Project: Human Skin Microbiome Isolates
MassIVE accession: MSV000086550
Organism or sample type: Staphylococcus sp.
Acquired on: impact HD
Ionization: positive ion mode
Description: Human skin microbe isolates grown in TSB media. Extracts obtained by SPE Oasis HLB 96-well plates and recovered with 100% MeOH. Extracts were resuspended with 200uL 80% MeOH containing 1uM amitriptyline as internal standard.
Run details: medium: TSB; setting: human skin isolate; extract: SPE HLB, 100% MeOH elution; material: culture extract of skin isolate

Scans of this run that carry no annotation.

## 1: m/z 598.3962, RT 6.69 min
strong (>30%): 598.3953
medium (5-30%): 596.6003
weak (<5%): 89.0288 123.0555 133.0603 144.0530 166.0660 251.1073 265.0889 311.2905 312.3149 340.3422

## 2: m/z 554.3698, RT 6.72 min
strong (>30%): 554.3688
medium (5-30%): 229.1368 551.6312
weak (<5%): 80.9120 144.0516 188.0818 211.1257 221.1224 223.0477 283.2465 299.0531 326.1977 342.2256 371.0935 413.2617 551.3057 551.5062 552.5068 552.6293

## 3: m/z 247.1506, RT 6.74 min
strong (>30%): 124.0589
medium (5-30%): 107.0303 120.0513 148.0606 154.0489 165.0922
weak (<5%): 98.0291 172.0886

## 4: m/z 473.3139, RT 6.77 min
strong (>30%): 305.1190 361.1840 362.1884
medium (5-30%): 249.0508 251.0357 306.1193 307.0963 417.2484 418.2518 471.3286
weak (<5%): 250.0526

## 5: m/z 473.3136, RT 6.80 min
strong (>30%): 305.1180 361.1829
medium (5-30%): 249.0536 251.0324 306.1227 307.0977 362.1884 363.1610 417.2496 418.2509 471.2630 471.3248

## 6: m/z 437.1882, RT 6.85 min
strong (>30%): 437.1870
medium (5-30%): 183.1283
weak (<5%): 229.1450 303.1063 435.2113

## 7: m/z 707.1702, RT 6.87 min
strong (>30%): 707.1702
medium (5-30%): 223.0449 355.0611 356.0616 357.0602
weak (<5%): 73.0111 224.0433 225.0422 266.9836 268.9806 283.0328 284.9957 286.9950 299.0487 300.0494 301.0439 341.0079 358.0533 359.0203 359.0574 360.0181 361.0174 371.0942 373.0880 374.0863 429.0849 431.0812 432.0800

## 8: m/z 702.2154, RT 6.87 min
strong (>30%): 223.0467 299.0495 355.0617 359.0191
medium (5-30%): 73.0123 149.0207 167.0326 224.0462 225.0263 266.9847 281.0388 284.9962 285.9958 297.0714 300.0521 341.0077 342.0094 356.0606 357.0605 360.0183 361.0189 371.0917 372.0932 373.0712 429.0826 430.0823 431.0819 445.1124

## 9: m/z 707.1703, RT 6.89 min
strong (>30%): 707.1691
medium (5-30%): 223.0448 299.0490 355.0596 356.0598 357.0587
weak (<5%): 224.0472 225.0255 225.0444 226.0264 281.0397 282.0383 283.0357 284.9976 285.9973 286.9951 300.0511 301.0475 341.0060 358.0599 359.0177 359.0614 360.0207 361.0162 371.0911 373.0889 430.0783 431.0838

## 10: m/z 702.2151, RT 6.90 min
strong (>30%): 223.0450 284.9957 299.0489 355.0604 356.0616 359.0194
medium (5-30%): 73.0111 149.0193 167.0324 224.0467 225.0251 266.9855 281.0376 285.9970 297.0708 300.0506 301.0460 341.0073 357.0588 360.0203 361.0172 371.0931 372.0935 373.0804 429.0835 430.0813 445.1145
weak (<5%): 342.0111

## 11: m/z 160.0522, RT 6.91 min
strong (>30%): 130.0385 160.0526
medium (5-30%): 103.0216 115.0240 117.0282 120.0255 131.0439 132.0533 142.0383 143.0471 144.0524
weak (<5%): 158.0336

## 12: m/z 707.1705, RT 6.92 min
strong (>30%): 707.1699
medium (5-30%): 223.0461 299.0499 355.0605 356.0590 357.0585
weak (<5%): 73.0108 224.0480 225.0266 227.0235 281.0381 282.0365 283.0353 284.9939 285.9958 286.9967 300.0506 301.0470 343.0038 358.0557 359.0189 360.0234 361.0177 371.0934 372.0922 373.0898 430.0802 431.0821
